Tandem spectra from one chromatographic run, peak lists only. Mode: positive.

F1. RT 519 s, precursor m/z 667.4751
peaks = [(213.0752, 1030), (325.1645, 508), (359.0243, 543), (395.2747, 737), (465.3565, 756), (495.3636, 10000), (496.3669, 2896), (497.3650, 443), (664.7296, 580), (667.4747, 365)]

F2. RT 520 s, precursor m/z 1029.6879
peaks = [(335.2186, 3611), (557.3459, 2627), (629.3689, 3733), (699.4492, 2581), (717.4506, 3091), (781.4866, 2983), (853.5131, 2690), (941.6009, 9829), (942.6037, 5068), (1029.6903, 10000)]

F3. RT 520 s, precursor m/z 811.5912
peaks = [(184.0750, 3230), (241.1035, 1065), (285.1341, 964), (389.1760, 1349), (571.3837, 1493), (723.5020, 10000), (724.5062, 3838), (793.5848, 1714), (794.5919, 868), (811.5884, 6909)]

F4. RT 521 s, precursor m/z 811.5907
peaks = [(184.0747, 10000), (241.1050, 2474), (389.1757, 4585), (411.3065, 2769), (571.3870, 2676), (683.4728, 2305), (723.4995, 9434), (724.5023, 3208), (793.5799, 2585), (811.5892, 7412)]

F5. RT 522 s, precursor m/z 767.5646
peaks = [(184.0752, 7534), (345.1519, 3755), (527.3536, 2086), (638.4718, 1216), (679.4761, 10000), (680.4802, 3862), (681.4763, 1176), (749.5539, 1646), (750.5530, 995), (767.5651, 6426)]

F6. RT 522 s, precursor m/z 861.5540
peaks = [(415.1740, 10000), (416.1758, 2546), (471.2364, 7998), (472.2409, 2322), (527.2990, 7437), (528.3026, 2571), (563.2267, 1870), (581.2394, 1431), (619.2912, 1326), (675.3490, 1328)]

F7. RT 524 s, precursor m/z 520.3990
peaks = [(149.1001, 1222), (190.1252, 1192), (191.1078, 2610), (232.1337, 1495), (250.1441, 10000), (251.1488, 1654), (278.1392, 1631), (296.1490, 1833), (408.2727, 814), (520.3965, 1283)]

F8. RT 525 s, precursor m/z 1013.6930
peaks = [(629.3649, 4214), (701.4538, 4016), (885.5775, 6118), (923.5913, 8677), (924.5822, 5742), (925.5969, 10000), (926.6080, 3828), (1010.7512, 5527), (1011.6963, 6128), (1013.6871, 8823)]

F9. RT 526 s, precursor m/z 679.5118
peaks = [(257.1002, 2573), (439.3013, 2128), (453.3182, 669), (509.3820, 559), (591.4220, 10000), (592.4265, 3494), (593.4316, 717), (661.5001, 1989), (662.5045, 913), (679.5115, 2917)]

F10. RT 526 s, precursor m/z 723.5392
peaks = [(301.1267, 3682), (337.2741, 1309), (339.2873, 1301), (483.3263, 1577), (595.4174, 10000), (596.4222, 3044), (635.4470, 2993), (636.4541, 1186), (705.5281, 1318), (723.5376, 4595)]

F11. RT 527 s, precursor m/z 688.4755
peaks = [(208.2073, 861), (244.1303, 703), (308.1480, 2101), (309.1514, 679), (516.3301, 1586), (576.3524, 730), (628.4524, 2257), (629.4551, 703), (686.4619, 1211), (688.4749, 10000)]

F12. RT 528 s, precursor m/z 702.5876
peaks = [(109.1060, 1567), (121.1077, 549), (184.0761, 10000), (199.1324, 2135), (239.1660, 1534), (243.2103, 531), (305.2450, 2537), (306.2517, 706), (321.2421, 1163), (339.2874, 857)]

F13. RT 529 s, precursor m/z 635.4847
peaks = [(213.0749, 1819), (395.2766, 1926), (495.3643, 630), (519.4025, 688), (547.3970, 10000), (548.4005, 3389), (549.4021, 614), (617.4761, 2338), (618.4782, 962), (635.4854, 2457)]

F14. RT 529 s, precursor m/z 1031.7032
peaks = [(335.2209, 1564), (531.3270, 1613), (629.3677, 1591), (699.4479, 1660), (783.5012, 2013), (871.5984, 1456), (943.6104, 8872), (944.6129, 5039), (945.6226, 2268), (1031.7032, 10000)]

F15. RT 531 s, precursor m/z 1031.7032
peaks = [(589.3341, 4453), (629.3679, 3416), (715.4417, 2233), (741.4547, 4609), (755.4705, 2529), (871.5837, 2715), (901.5667, 2932), (943.6168, 6255), (944.6127, 2666), (1031.7037, 10000)]

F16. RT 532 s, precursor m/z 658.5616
peaks = [(109.1057, 1454), (147.1223, 1687), (163.1517, 1721), (199.1347, 10000), (200.1391, 2352), (239.1655, 5073), (243.2097, 1571), (261.2177, 1653), (305.2460, 3958), (321.2366, 1516)]

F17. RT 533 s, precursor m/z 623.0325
peaks = [(393.9696, 1991), (413.9752, 1578), (455.9852, 2113), (475.9951, 2097), (477.9901, 4523), (540.0060, 9937), (558.0159, 3639), (619.4898, 2877), (620.4929, 3657), (623.0325, 10000)]

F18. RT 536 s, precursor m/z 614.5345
peaks = [(135.1194, 2603), (149.1349, 3308), (199.1350, 10000), (200.1337, 2335), (239.1671, 7510), (243.2124, 4307), (261.2201, 3867), (277.2138, 4209), (305.2483, 7734), (306.2498, 2252)]

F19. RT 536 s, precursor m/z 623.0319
peaks = [(393.9712, 1933), (413.9773, 1478), (455.9883, 1538), (475.9934, 2167), (477.9907, 3427), (540.0061, 9965), (558.0171, 3201), (619.4919, 2030), (620.4950, 2826), (623.0316, 10000)]

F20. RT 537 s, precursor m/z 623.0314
peaks = [(393.9701, 2230), (415.9704, 1582), (455.9852, 1779), (475.9930, 1928), (477.9878, 3705), (540.0063, 9248), (558.0157, 3242), (619.4902, 1445), (620.4949, 1631), (623.0312, 10000)]

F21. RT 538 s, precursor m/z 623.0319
peaks = [(331.9530, 1166), (393.9702, 2124), (413.9746, 1165), (415.9692, 1402), (455.9863, 2047), (475.9940, 2199), (477.9894, 3552), (540.0054, 10000), (558.0158, 3128), (623.0321, 8303)]

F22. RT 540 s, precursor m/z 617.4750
peaks = [(207.1002, 347), (341.2608, 82), (393.9669, 95), (455.9829, 94), (476.0011, 101), (477.9884, 213), (540.0063, 466), (558.0126, 155), (615.4490, 88), (617.4733, 10000)]

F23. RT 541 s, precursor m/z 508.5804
peaks = [(256.3013, 290), (257.3033, 93), (284.3307, 266), (338.3777, 79), (340.3913, 61), (356.3871, 1151), (357.3925, 150), (506.5607, 110), (508.5800, 10000)]

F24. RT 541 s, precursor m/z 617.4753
peaks = [(207.1012, 254), (351.9574, 100), (393.9774, 130), (455.9890, 140), (475.9937, 114), (477.9828, 253), (540.0013, 721), (558.0144, 287), (615.4796, 125), (617.4754, 10000)]

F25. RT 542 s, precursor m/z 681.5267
peaks = [(197.0782, 1676), (257.0996, 10000), (323.2549, 1588), (439.3002, 4419), (467.3345, 1572), (509.3765, 1606), (551.3881, 5645), (552.3914, 1571), (663.5196, 1499), (681.5245, 5327)]

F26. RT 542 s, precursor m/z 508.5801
peaks = [(256.3001, 266), (257.2998, 53), (284.3293, 194), (285.3350, 51), (338.3749, 121), (356.3886, 1152), (357.3907, 261), (506.5652, 62), (508.5807, 10000)]

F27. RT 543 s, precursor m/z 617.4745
peaks = [(413.9767, 99), (415.9660, 82), (449.2920, 87), (475.9889, 86), (477.9875, 139), (540.0008, 410), (558.0144, 186), (614.5027, 142), (615.5066, 94), (617.4749, 10000)]

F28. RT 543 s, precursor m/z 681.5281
peaks = [(257.1009, 632), (439.3054, 514), (453.3270, 206), (539.3953, 238), (551.3914, 10000), (552.3955, 3035), (553.3990, 614), (663.5200, 491), (664.5231, 284), (681.5291, 2145)]

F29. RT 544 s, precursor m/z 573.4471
peaks = [(109.1032, 73), (315.1890, 85), (317.2038, 174), (405.2608, 89), (571.4285, 61), (571.4655, 53), (573.4490, 10000)]

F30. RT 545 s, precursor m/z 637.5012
peaks = [(184.0719, 1543), (213.0736, 10000), (395.2758, 6997), (396.2793, 1766), (409.2905, 2059), (465.3535, 1948), (507.3632, 4871), (508.3686, 1562), (619.4885, 1443), (637.5010, 3601)]

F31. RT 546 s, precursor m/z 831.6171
peaks = [(133.0909, 352), (184.0787, 161), (235.1158, 204), (275.1991, 188), (277.2152, 283), (361.2488, 204), (363.2551, 156), (828.6193, 152), (829.5941, 305), (831.6168, 10000)]

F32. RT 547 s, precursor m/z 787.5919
peaks = [(133.0910, 97), (184.0747, 1689), (185.0790, 117), (227.2067, 139), (228.2050, 98), (601.5147, 93), (603.5345, 132), (727.5178, 81), (785.5574, 93), (787.5903, 10000)]

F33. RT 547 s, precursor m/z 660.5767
peaks = [(109.1077, 1183), (123.1208, 1484), (199.1301, 2771), (307.2598, 4600), (323.2556, 1638), (487.3370, 1168), (489.3254, 1190), (552.3514, 2042), (657.5309, 10000), (658.5240, 8965)]

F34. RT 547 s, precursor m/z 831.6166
peaks = [(109.0969, 615), (163.1144, 544), (184.0748, 1373), (275.1993, 789), (361.2535, 1400), (363.2490, 638), (715.4735, 816), (733.5084, 530), (829.5905, 722), (831.6193, 10000)]

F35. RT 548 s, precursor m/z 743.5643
peaks = [(109.1078, 132), (184.0754, 748), (228.2034, 131), (263.2404, 90), (601.5178, 251), (602.5173, 121), (603.5359, 245), (604.5398, 146), (709.5447, 97), (743.5632, 10000)]

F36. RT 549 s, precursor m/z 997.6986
peaks = [(335.2165, 5366), (597.3749, 3733), (669.4022, 4016), (739.4763, 3806), (757.4883, 3638), (821.5226, 4055), (891.6003, 3452), (909.6084, 10000), (910.6124, 5107), (997.7004, 4702)]

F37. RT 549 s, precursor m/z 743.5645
peaks = [(133.0877, 79), (184.0764, 432), (191.0954, 86), (399.2760, 98), (601.5181, 79), (602.5178, 79), (603.5314, 258), (604.5374, 105), (709.5519, 184), (743.5638, 10000)]

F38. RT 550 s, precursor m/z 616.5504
peaks = [(177.0899, 10000), (193.1192, 2166), (199.1360, 2224), (241.0715, 1212), (263.2388, 1205), (307.2591, 1597), (337.2353, 1589), (338.2321, 1079), (613.5008, 5493), (614.5013, 7227)]

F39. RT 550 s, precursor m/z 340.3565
peaks = [(338.3411, 68), (340.3565, 10000)]

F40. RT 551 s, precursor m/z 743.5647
peaks = [(133.0893, 209), (184.0756, 1355), (263.2332, 148), (265.2542, 164), (306.2849, 157), (601.5220, 430), (603.5372, 477), (604.5323, 181), (709.5564, 603), (743.5652, 10000)]

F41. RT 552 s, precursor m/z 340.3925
peaks = [(159.1174, 88), (192.0940, 59), (282.3097, 51), (338.3398, 241), (340.3928, 10000)]

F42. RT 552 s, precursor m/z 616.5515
peaks = [(177.0894, 10000), (199.1319, 3660), (245.2245, 3569), (279.2322, 5410), (307.2660, 7524), (323.2576, 3318), (335.2177, 3796), (445.3168, 4250), (613.4933, 8569), (614.5100, 5161)]

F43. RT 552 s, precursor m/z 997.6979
peaks = [(557.3464, 10000), (629.3666, 6006), (669.3994, 6191), (717.4512, 5142), (739.4794, 5483), (757.4944, 4431), (781.4908, 9180), (869.5782, 6172), (909.6176, 5967), (997.7087, 4907)]

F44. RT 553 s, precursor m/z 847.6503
peaks = [(133.0887, 116), (139.1146, 64), (293.2135, 71), (332.1572, 84), (383.2406, 88), (677.4656, 145), (843.6880, 95), (845.5870, 83), (845.6382, 77), (847.6514, 10000)]

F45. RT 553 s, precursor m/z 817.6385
peaks = [(133.0892, 233), (177.1145, 119), (383.2476, 61), (459.2776, 76), (460.2784, 60), (489.3602, 88), (813.6775, 109), (814.6886, 54), (815.5665, 136), (817.6397, 10000)]

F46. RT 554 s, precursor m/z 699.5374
peaks = [(133.1039, 153), (184.0785, 203), (227.2052, 146), (361.2488, 135), (399.2683, 143), (665.5302, 690), (666.5393, 136), (697.4741, 150), (697.5101, 148), (699.5378, 10000)]

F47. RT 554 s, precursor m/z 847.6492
peaks = [(139.1153, 167), (163.1095, 148), (275.2090, 157), (277.2168, 281), (339.2166, 190), (843.5895, 198), (844.6517, 149), (845.5937, 269), (845.6448, 157), (847.6493, 10000)]

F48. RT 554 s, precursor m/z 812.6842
peaks = [(133.0890, 9917), (177.1136, 9258), (184.0759, 3718), (221.1418, 1803), (239.1537, 1113), (327.2017, 1061), (371.2287, 984), (459.2792, 10000), (460.2863, 2472), (812.6818, 4495)]

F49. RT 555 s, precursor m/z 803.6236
peaks = [(131.0739, 96), (146.9854, 57), (184.0749, 130), (277.2103, 73), (801.5620, 77), (803.6207, 10000)]

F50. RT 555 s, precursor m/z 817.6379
peaks = [(109.1066, 97), (133.0872, 184), (177.1137, 143), (184.0803, 97), (227.1301, 113), (277.2117, 83), (283.1179, 102), (813.6843, 88), (815.5665, 168), (817.6398, 10000)]

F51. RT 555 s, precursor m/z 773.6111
peaks = [(133.0883, 163), (177.1132, 60), (178.1215, 57), (184.0751, 411), (415.2550, 94), (416.2538, 53), (769.6460, 55), (770.6605, 79), (773.6135, 10000)]

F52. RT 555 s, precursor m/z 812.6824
peaks = [(133.0900, 10000), (177.1121, 7109), (184.0753, 4563), (221.1383, 2343), (239.1496, 1432), (265.1648, 1250), (415.2520, 1142), (459.2764, 5190), (460.2811, 1908), (812.6769, 2197)]

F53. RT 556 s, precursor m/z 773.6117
peaks = [(133.0889, 133), (177.1148, 62), (184.0748, 204), (415.2558, 60), (416.2540, 58), (771.6009, 52), (773.6110, 10000)]

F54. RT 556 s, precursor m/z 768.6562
peaks = [(133.0894, 9175), (177.1140, 6201), (184.0746, 2756), (221.1390, 1626), (239.1486, 792), (327.2022, 1294), (371.2277, 919), (415.2540, 10000), (416.2553, 1699), (768.6547, 3655)]

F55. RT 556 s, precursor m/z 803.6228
peaks = [(109.1042, 71), (133.0889, 80), (184.0745, 183), (276.2631, 137), (277.2161, 77), (277.2649, 77), (471.3350, 70), (799.5855, 69), (801.5808, 133), (803.6214, 10000)]

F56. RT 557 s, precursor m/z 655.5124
peaks = [(177.0898, 201), (227.2041, 127), (228.2104, 144), (229.1175, 145), (323.2609, 196), (399.2673, 196), (477.3175, 254), (487.3274, 143), (653.4976, 261), (655.5129, 10000)]

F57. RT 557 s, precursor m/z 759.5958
peaks = [(184.0769, 629), (239.0963, 115), (259.2403, 301), (276.2671, 792), (277.2714, 403), (294.2769, 110), (397.3502, 159), (558.5131, 143), (757.5732, 194), (759.5955, 10000)]

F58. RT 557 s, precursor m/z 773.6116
peaks = [(133.0889, 132), (177.1158, 80), (184.0752, 258), (415.2514, 51), (773.6118, 10000)]

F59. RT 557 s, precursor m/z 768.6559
peaks = [(133.0890, 10000), (177.1144, 7339), (184.0748, 3035), (221.1391, 1731), (283.1744, 1006), (371.2274, 1472), (415.2553, 9146), (416.2585, 1740), (734.5966, 752), (768.6552, 3179)]

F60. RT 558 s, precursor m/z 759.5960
peaks = [(131.0764, 58), (177.1094, 56), (184.0754, 508), (276.2674, 215), (277.2722, 58), (757.5720, 63), (759.5964, 10000)]

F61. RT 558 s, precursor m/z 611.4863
peaks = [(228.2041, 139), (296.3339, 359), (352.3872, 175), (353.3948, 185), (355.2464, 460), (399.2771, 395), (443.2939, 115), (608.6727, 2339), (609.6697, 1393), (611.4862, 10000)]

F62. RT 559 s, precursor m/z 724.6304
peaks = [(133.0895, 8467), (177.1144, 5098), (221.1386, 1180), (239.1488, 860), (283.1773, 1066), (327.2007, 1161), (337.2729, 769), (371.2269, 10000), (372.2301, 1890), (724.6304, 2688)]

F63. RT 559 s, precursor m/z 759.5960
peaks = [(175.0977, 55), (184.0762, 466), (276.2701, 93), (759.5971, 10000)]

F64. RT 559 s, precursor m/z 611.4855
peaks = [(296.3304, 531), (297.3354, 188), (323.2579, 195), (352.3923, 307), (353.4002, 223), (355.2467, 359), (590.6509, 208), (608.6679, 2644), (609.6722, 2307), (611.4856, 10000)]

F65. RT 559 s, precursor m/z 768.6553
peaks = [(133.0892, 10000), (177.1152, 4531), (184.0745, 8379), (308.1480, 4629), (371.2246, 3601), (415.2543, 5435), (474.3771, 2734), (666.5405, 1895), (734.5939, 1792), (768.6497, 1680)]

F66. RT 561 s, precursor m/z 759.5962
peaks = [(184.0760, 2329), (209.1395, 137), (259.2448, 171), (269.1594, 202), (276.2694, 172), (309.2014, 136), (449.2965, 145), (756.5350, 141), (757.5808, 1249), (759.5955, 10000)]

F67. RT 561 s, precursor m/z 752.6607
peaks = [(133.0897, 8325), (175.0992, 2491), (177.1151, 3945), (241.2170, 6152), (250.1477, 2134), (294.1358, 1494), (371.2253, 6943), (749.5245, 2134), (750.5313, 1370), (752.6590, 10000)]

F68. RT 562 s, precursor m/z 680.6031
peaks = [(133.0896, 5371), (134.0926, 372), (177.1140, 3828), (178.1161, 292), (221.1400, 848), (239.1492, 1061), (283.1756, 1152), (327.2004, 10000), (328.2051, 1824), (680.6052, 1453)]

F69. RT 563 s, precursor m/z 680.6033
peaks = [(133.0892, 6499), (134.0925, 423), (177.1138, 3628), (178.1171, 398), (221.1393, 682), (239.1500, 1143), (283.1748, 1094), (327.2003, 10000), (328.2027, 1537), (680.6008, 1455)]

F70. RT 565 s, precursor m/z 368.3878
peaks = [(116.1106, 51), (130.1274, 77), (138.0840, 54), (282.3176, 85), (284.3341, 68), (324.3316, 59), (326.3866, 51), (366.3630, 157), (366.3981, 125), (368.3874, 10000)]

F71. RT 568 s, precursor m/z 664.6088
peaks = [(133.0901, 3918), (177.1140, 3203), (195.1245, 1044), (207.1246, 740), (239.1494, 1859), (241.2169, 3506), (283.1744, 10000), (284.1799, 1477), (662.7096, 792), (664.6061, 7002)]

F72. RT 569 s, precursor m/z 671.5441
peaks = [(140.1141, 158), (177.1312, 205), (193.1203, 198), (251.1803, 153), (545.3803, 292), (669.3340, 163), (669.5244, 7598), (671.5424, 10000)]

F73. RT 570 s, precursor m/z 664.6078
peaks = [(133.0892, 3335), (177.1139, 2498), (195.1233, 1361), (227.0881, 969), (239.1478, 1697), (241.2176, 5581), (242.2186, 1074), (283.1731, 10000), (662.7134, 1835), (664.6040, 4480)]

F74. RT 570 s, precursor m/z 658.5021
peaks = [(227.0912, 457), (416.2365, 386), (434.2548, 789), (435.2551, 455), (546.3766, 3311), (547.3717, 756), (549.3456, 333), (655.5091, 757), (656.4894, 1051), (658.4996, 10000)]

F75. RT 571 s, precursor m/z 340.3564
peaks = [(97.1042, 231), (99.1206, 149), (168.2178, 151), (173.1220, 206), (224.2390, 233), (266.2828, 197), (322.3462, 1412), (323.3536, 566), (338.3351, 178), (340.3560, 10000)]

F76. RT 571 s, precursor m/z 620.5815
peaks = [(133.0896, 1674), (239.1495, 5391), (241.2152, 1406), (393.9702, 1866), (455.9881, 1429), (475.9911, 1924), (477.9885, 3418), (540.0054, 10000), (558.0162, 3159), (620.5812, 2778)]

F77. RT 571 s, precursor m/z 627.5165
peaks = [(282.2771, 92), (300.2948, 72), (459.3228, 77), (624.0306, 188), (624.6595, 59), (625.5007, 1526), (627.5168, 10000)]

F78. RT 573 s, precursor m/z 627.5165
peaks = [(177.0877, 77), (282.2740, 97), (300.2931, 100), (459.3295, 125), (624.0345, 204), (625.0280, 79), (625.5019, 3694), (627.5171, 10000)]

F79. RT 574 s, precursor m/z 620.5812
peaks = [(133.0888, 2356), (239.1497, 10000), (241.2172, 2532), (393.9728, 1552), (455.9857, 1681), (475.9943, 1746), (477.9883, 3845), (540.0043, 7441), (558.0181, 2883), (620.5828, 3599)]

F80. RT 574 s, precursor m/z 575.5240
peaks = [(95.0900, 482), (133.0893, 6133), (134.0895, 589), (151.0977, 1240), (177.1136, 1670), (195.1249, 1614), (239.1494, 10000), (240.1530, 1439), (241.2199, 701), (270.3146, 554)]

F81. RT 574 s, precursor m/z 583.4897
peaks = [(282.2796, 224), (296.3312, 184), (300.3231, 310), (324.3654, 169), (336.3244, 251), (385.2890, 306), (580.6359, 1482), (581.4783, 741), (581.6432, 1077), (583.4921, 10000)]

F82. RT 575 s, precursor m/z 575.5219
peaks = [(131.0874, 551), (133.0887, 5908), (151.0997, 944), (177.1134, 2935), (195.1259, 3682), (221.1390, 702), (239.1494, 10000), (240.1530, 779), (270.3163, 668), (573.4533, 687)]

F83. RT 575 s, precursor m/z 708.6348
peaks = [(131.0708, 1050), (133.0900, 10000), (177.1161, 3384), (184.0775, 1514), (195.1219, 1991), (221.1390, 1946), (239.1494, 4414), (551.3237, 1541), (706.5158, 3164), (708.6258, 1276)]

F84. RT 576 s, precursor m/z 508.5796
peaks = [(256.2620, 67), (256.3024, 174), (284.3290, 221), (285.3313, 87), (338.3763, 234), (356.3867, 2664), (357.3897, 464), (506.5623, 74), (508.5778, 10000)]

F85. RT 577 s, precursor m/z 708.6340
peaks = [(133.0888, 10000), (151.1095, 1478), (175.0952, 1304), (177.1133, 4963), (184.0747, 3894), (221.1370, 1595), (239.1462, 2006), (551.3232, 2415), (706.5148, 4661), (708.6270, 1512)]

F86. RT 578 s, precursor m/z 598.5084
peaks = [(385.2904, 2782), (386.2968, 540), (429.3181, 487), (430.3227, 144), (594.6787, 368), (595.4829, 167), (595.6833, 624), (596.4911, 169), (596.6492, 137), (598.5090, 10000)]

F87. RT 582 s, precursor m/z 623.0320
peaks = [(393.9731, 1512), (415.9709, 1702), (455.9876, 1946), (475.9930, 2199), (477.9887, 3337), (540.0046, 9078), (541.0079, 1253), (558.0178, 3388), (620.7025, 2607), (623.0318, 10000)]

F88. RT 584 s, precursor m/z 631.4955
peaks = [(293.2505, 809), (362.1846, 893), (418.2436, 2305), (474.3127, 10000), (475.3197, 1718), (530.3749, 6821), (531.3851, 1923), (586.4363, 3267), (587.4439, 1613), (628.5153, 901)]

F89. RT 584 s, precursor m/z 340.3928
peaks = [(174.0853, 194), (340.3916, 10000)]

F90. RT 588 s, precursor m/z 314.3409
peaks = [(170.1911, 719), (184.2080, 912), (198.2218, 1322), (226.2551, 1172), (244.2638, 828), (254.2863, 538), (268.2988, 772), (282.3148, 10000), (283.3192, 2275), (314.3398, 1410)]

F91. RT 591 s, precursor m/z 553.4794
peaks = [(267.2698, 1290), (296.3306, 2081), (341.2652, 5127), (342.2693, 1019), (356.3884, 920), (550.5940, 3672), (550.6210, 3372), (551.5953, 3315), (551.6218, 2947), (553.4774, 10000)]

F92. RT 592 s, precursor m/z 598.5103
peaks = [(300.2877, 445), (317.2129, 531), (341.2661, 3891), (342.2682, 851), (594.6774, 377), (595.4896, 7570), (595.6851, 2304), (596.4940, 7214), (596.6987, 501), (598.5097, 10000)]

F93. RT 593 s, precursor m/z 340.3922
peaks = [(132.0512, 280), (281.0870, 206), (338.2352, 323), (338.3714, 276), (340.3923, 10000)]

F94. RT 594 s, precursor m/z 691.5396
peaks = [(269.2477, 545), (270.2506, 265), (465.2490, 169), (467.2607, 322), (577.3678, 455), (578.3610, 178), (579.3849, 888), (580.3885, 343), (689.4989, 1538), (691.5433, 10000)]

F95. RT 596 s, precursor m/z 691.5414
peaks = [(269.2477, 629), (308.2633, 167), (465.2385, 177), (467.2648, 193), (577.3685, 715), (578.3643, 239), (579.3843, 1016), (580.3884, 485), (689.4926, 1442), (691.5416, 10000)]

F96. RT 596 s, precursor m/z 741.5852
peaks = [(164.0090, 316), (184.0722, 395), (265.2529, 297), (269.2500, 428), (433.3122, 332), (603.5388, 1155), (604.5344, 321), (655.4268, 399), (739.4926, 1930), (741.5856, 10000)]

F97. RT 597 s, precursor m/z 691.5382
peaks = [(269.2478, 10000), (270.2499, 2502), (447.2530, 424), (465.2490, 1231), (468.2620, 529), (577.3703, 2842), (578.3787, 1176), (579.3871, 2253), (580.4202, 508), (689.5005, 7122)]

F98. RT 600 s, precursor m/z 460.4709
peaks = [(107.0742, 10000), (108.0803, 1346), (222.9770, 456), (269.2586, 470), (275.1253, 478)]

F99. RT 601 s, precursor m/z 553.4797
peaks = [(267.2683, 1149), (296.3325, 1672), (297.2405, 747), (297.3340, 345), (356.3893, 486), (550.5951, 2795), (550.6199, 2939), (551.4656, 5991), (551.5969, 3042), (553.4780, 10000)]

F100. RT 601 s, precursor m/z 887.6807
peaks = [(283.0185, 779), (283.2637, 881), (284.2701, 735), (285.2712, 139), (373.2176, 160), (429.3136, 193), (430.2823, 140), (575.4691, 160), (885.6378, 467), (887.6794, 10000)]

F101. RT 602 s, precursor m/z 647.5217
peaks = [(239.1507, 157), (269.2485, 4351), (270.2494, 637), (284.2934, 140), (323.1922, 123), (324.3540, 130), (335.2107, 152), (465.4293, 133), (645.4597, 124), (647.5220, 10000)]

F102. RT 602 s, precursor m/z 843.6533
peaks = [(133.0929, 131), (283.2618, 690), (284.2623, 649), (285.2696, 191), (297.2336, 71), (463.3416, 83), (788.5044, 81), (839.7097, 92), (840.7497, 91), (843.6523, 10000)]

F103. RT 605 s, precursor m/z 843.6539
peaks = [(110.1144, 113), (177.1197, 101), (279.2323, 113), (283.2630, 640), (284.2653, 818), (285.2688, 101), (328.3009, 92), (716.2504, 113), (841.6407, 112), (843.6515, 10000)]

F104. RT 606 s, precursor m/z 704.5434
peaks = [(190.1239, 3894), (245.1187, 2407), (286.1442, 8252), (287.1441, 2003), (304.1544, 7158), (322.1665, 10000), (323.1656, 2109), (350.1628, 5049), (434.2871, 5547), (462.2806, 4460)]

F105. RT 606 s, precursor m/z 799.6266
peaks = [(283.2621, 598), (284.2681, 475), (285.2719, 91), (286.2688, 58), (673.4628, 101), (795.6657, 77), (796.6627, 54), (797.6127, 67), (799.6272, 10000)]

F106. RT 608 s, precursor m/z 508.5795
peaks = [(256.2990, 143), (284.3292, 163), (338.3775, 147), (356.3884, 1471), (357.3929, 260), (506.5677, 74), (508.5796, 10000)]

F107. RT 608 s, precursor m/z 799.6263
peaks = [(283.2615, 400), (284.2641, 520), (285.2697, 106), (799.6287, 10000)]

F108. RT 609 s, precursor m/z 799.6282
peaks = [(283.2623, 393), (284.2660, 281), (285.2654, 129), (673.4678, 70), (797.5400, 50), (799.6267, 10000)]

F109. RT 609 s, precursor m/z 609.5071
peaks = [(267.2641, 122), (282.3185, 153), (283.2634, 132), (296.3326, 362), (352.3898, 214), (590.6536, 131), (606.5009, 125), (606.6530, 2455), (607.6550, 1908), (609.5054, 10000)]

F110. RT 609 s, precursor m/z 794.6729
peaks = [(133.0864, 289), (146.9831, 237), (177.1136, 473), (283.2626, 10000), (284.2678, 2241), (285.2659, 209), (794.6830, 331)]

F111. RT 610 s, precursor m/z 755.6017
peaks = [(184.0756, 362), (283.2633, 425), (284.2670, 344), (285.2697, 100), (755.6025, 10000)]

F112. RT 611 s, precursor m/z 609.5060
peaks = [(267.2670, 153), (270.2505, 84), (296.3322, 323), (323.3281, 166), (340.3895, 86), (352.3915, 306), (590.6738, 81), (606.6542, 2402), (607.6592, 1666), (609.5057, 10000)]

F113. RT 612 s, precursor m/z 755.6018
peaks = [(184.0749, 364), (283.2639, 289), (284.2662, 237), (285.2704, 88), (755.6007, 10000)]

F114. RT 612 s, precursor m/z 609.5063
peaks = [(267.2681, 1157), (282.3163, 496), (284.3264, 390), (296.3335, 841), (352.3903, 869), (353.4003, 626), (590.6603, 506), (606.6525, 8359), (607.6556, 6377), (609.5092, 10000)]

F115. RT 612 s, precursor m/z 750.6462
peaks = [(133.0898, 250), (283.2643, 10000), (284.2672, 1980), (285.2729, 211), (750.6429, 304)]

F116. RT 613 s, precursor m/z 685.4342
peaks = [(685.4339, 10000)]

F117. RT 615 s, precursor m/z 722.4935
peaks = [(439.2037, 1456), (495.2659, 6626), (496.2713, 1997), (551.3293, 6328), (552.3319, 2166), (607.3931, 4031), (608.3950, 1788), (663.4557, 2045), (664.4576, 1000), (685.4371, 10000)]

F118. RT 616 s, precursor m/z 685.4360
peaks = [(685.4358, 10000)]

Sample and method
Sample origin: Trachymyrmex septentrionalis
Acquired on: impact
Treatment: Trichoderma sp. JKS1921
Extract: dichloromethane-methanol 2:1
Data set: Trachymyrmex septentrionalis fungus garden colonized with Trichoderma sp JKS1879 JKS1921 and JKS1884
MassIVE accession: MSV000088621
